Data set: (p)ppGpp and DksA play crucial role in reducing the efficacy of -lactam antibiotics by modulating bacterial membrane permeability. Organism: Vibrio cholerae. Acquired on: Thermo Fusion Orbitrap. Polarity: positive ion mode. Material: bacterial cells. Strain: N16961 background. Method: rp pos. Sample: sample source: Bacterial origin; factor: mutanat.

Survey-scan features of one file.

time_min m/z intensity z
11.03 336.326 9.5e4 -
11.06 454.293 7.5e6 1
11.06 381.298 6.3e6 1
11.06 376.342 1.2e6 1
11.06 359.316 1.2e6 -
11.06 739.605 8.6e5 1
11.06 341.305 3.4e5 1
11.06 476.275 2.5e5 -
11.06 443.268 2.0e5 1
11.06 397.272 1.0e5 -
11.06 427.291 8.5e4 -
11.06 459.240 7.1e4 -
11.06 589.480 4.8e4 1
11.09 537.395 3.6e5 1
11.09 718.632 7.7e4 -
11.09 584.525 4.7e4 1
11.12 338.342 5.5e6 1
11.12 360.324 4.6e5 1
11.12 416.356 1.2e5 1
11.12 675.676 1.2e5 1
11.12 695.486 4.4e4 1
11.15 716.522 2.4e6 1
11.15 484.472 1.2e6 1
11.15 284.295 6.5e5 1
11.15 523.472 2.1e5 1
11.15 385.292 1.2e5 -
11.15 87.081 9.9e4 -
11.15 738.505 9.9e4 1
11.15 341.266 8.8e4 -
11.15 717.468 7.8e4 -
11.15 577.520 7.1e4 1
11.15 380.337 5.7e4 -
11.15 377.738 5.7e4 2
11.15 363.310 5.4e4 1
11.21 480.309 5.2e6 1
11.21 532.439 3.2e5 1
11.21 515.413 2.5e5 1
11.21 502.290 2.1e5 -
11.21 584.561 1.0e5 1
11.24 660.460 2.4e5 1
11.24 494.566 2.0e5 1
11.24 704.523 7.1e4 -
11.30 540.535 5.2e6 1
11.30 690.278 2.8e5 -
11.30 690.291 2.0e5 1
11.30 690.303 1.5e5 -
11.30 690.731 9.4e4 -
11.30 482.954 5.4e4 2
11.30 702.535 4.9e4 1
11.33 284.295 2.6e5 -
11.33 443.334 2.3e5 1
11.33 487.360 2.2e5 1
11.33 526.431 2.1e5 1
11.33 482.405 2.0e5 1
11.33 531.387 1.8e5 1
11.33 570.457 1.7e5 1
11.33 575.413 1.4e5 1
11.33 438.379 1.2e5 -
11.33 614.484 1.2e5 1
11.33 465.378 1.0e5 -
11.33 399.308 9.3e4 -
11.33 619.439 9.2e4 1
11.33 509.405 8.2e4 -
11.33 658.511 7.8e4 1
11.33 421.352 6.7e4 -
11.33 553.431 6.1e4 -
11.33 394.352 5.6e4 -
11.33 377.326 5.2e4 -
11.33 663.465 4.4e4 -
11.36 427.390 2.0e5 1
11.36 485.288 6.8e4 -
11.36 467.277 4.5e4 -
11.39 356.352 1.4e5 1
11.39 357.243 9.2e4 -
11.39 363.197 4.4e4 1
11.42 256.264 2.3e5 1
11.42 701.492 5.4e4 2
11.45 690.507 2.6e7 1
11.45 712.489 6.6e5 1
11.45 427.303 1.5e5 1
11.45 387.311 8.5e4 -
11.45 685.711 6.6e4 -
11.45 372.717 6.5e4 2
11.45 695.354 6.4e4 -
11.45 422.348 5.5e4 -
11.48 353.266 5.9e5 1
11.48 313.274 4.5e5 1
11.48 331.284 1.2e5 -
11.48 494.324 1.1e5 -
11.48 415.237 7.5e4 -
11.51 662.476 7.8e5 1
11.51 259.206 7.8e4 1
11.54 364.731 6.7e5 2
11.54 356.742 1.8e5 -
11.57 709.480 2.1e5 2
11.57 101.096 1.7e5 -
11.57 714.495 6.9e4 1
11.57 732.517 4.3e4 1
11.60 339.184 1.0e5 -
11.60 491.843 9.7e4 -
11.60 722.488 7.7e4 2
11.60 511.303 7.5e4 1
11.60 547.458 5.6e4 1
11.60 493.293 5.3e4 -
11.62 552.414 5.7e4 -
11.62 228.232 5.2e4 -
11.65 529.869 2.1e5 2
11.65 874.619 4.9e4 2
11.65 521.880 4.4e4 2
11.68 353.266 2.4e7 1
11.68 716.523 7.6e6 1
11.68 331.284 5.4e6 1
11.68 683.544 4.3e6 1
11.68 348.311 3.2e6 1
11.68 313.274 2.1e6 1
11.68 415.237 1.7e6 1
11.68 515.396 8.8e5 2
11.68 369.240 6.5e5 1
11.68 391.284 4.9e5 1
11.68 413.266 3.9e5 1
11.68 399.259 3.8e5 1
11.68 745.514 3.5e5 1
11.68 695.007 3.4e5 2
11.68 708.015 3.0e5 2
11.68 282.279 1.8e5 1
11.68 431.209 1.7e5 1
11.68 350.258 1.7e5 2
11.68 507.408 1.6e5 2
11.68 743.543 1.5e5 -
11.68 634.444 9.4e4 1
11.68 523.383 6.6e4 -
11.68 687.520 6.3e4 -
11.68 729.536 6.1e4 1
11.68 887.627 6.1e4 2
11.68 239.237 5.5e4 -
11.68 700.026 4.7e4 2
11.68 439.203 4.5e4 -
11.71 542.877 2.9e5 2
11.71 87.081 1.0e5 -
11.74 556.530 4.8e4 1
11.77 512.504 2.3e6 1
11.77 718.532 6.8e5 -
11.77 764.544 8.3e4 -
11.77 496.421 6.6e4 1
11.77 540.447 6.4e4 1
11.77 501.376 6.2e4 1
11.77 586.541 5.7e4 1
11.77 591.496 5.7e4 1
11.77 545.403 4.5e4 1
11.77 413.324 4.4e4 -
11.77 584.474 4.3e4 -
11.80 743.483 2.0e5 -
11.80 735.496 1.6e5 2
11.80 722.488 1.4e5 2
11.80 369.750 1.3e5 2
11.80 769.499 1.3e5 1
11.80 576.507 9.2e4 1
11.80 457.350 8.2e4 1
11.80 378.747 7.4e4 2
11.80 452.395 4.7e4 1
11.83 377.739 8.9e5 2
11.83 738.504 5.1e5 1
11.83 737.985 4.4e4 2
11.86 747.517 1.3e5 -
11.86 759.448 7.2e4 1
11.89 101.003 6.9e4 -
11.89 371.316 5.6e4 1
11.92 785.463 5.1e4 -
11.92 393.298 4.5e4 1
11.95 134.997 4.3e5 1
11.98 116.986 1.0e6 1
11.98 149.012 4.3e5 -
11.98 84.960 3.9e5 -
11.98 102.970 1.1e5 -
12.04 301.169 1.1e5 -
12.04 162.991 8.1e4 -
12.07 297.240 3.9e5 1
12.07 133.035 2.0e5 1
12.07 79.021 1.2e5 -
12.07 309.204 9.3e4 1
12.07 140.953 6.3e4 -
12.07 136.073 6.2e4 -
12.07 120.981 4.4e4 -
12.10 283.224 2.1e5 1
12.10 80.050 7.1e4 -
12.25 164.985 4.6e4 -
12.28 155.030 6.5e4 -
12.37 127.035 7.8e4 -
12.40 135.102 7.4e4 -
12.60 163.977 1.3e5 1
12.60 198.985 4.8e4 -
12.63 125.039 1.9e5 -
12.63 181.029 4.5e4 -
12.66 149.003 2.8e5 -
12.66 153.127 1.5e5 -
12.66 167.013 7.0e4 -
12.72 153.034 6.5e4 -
12.78 133.035 8.3e4 -
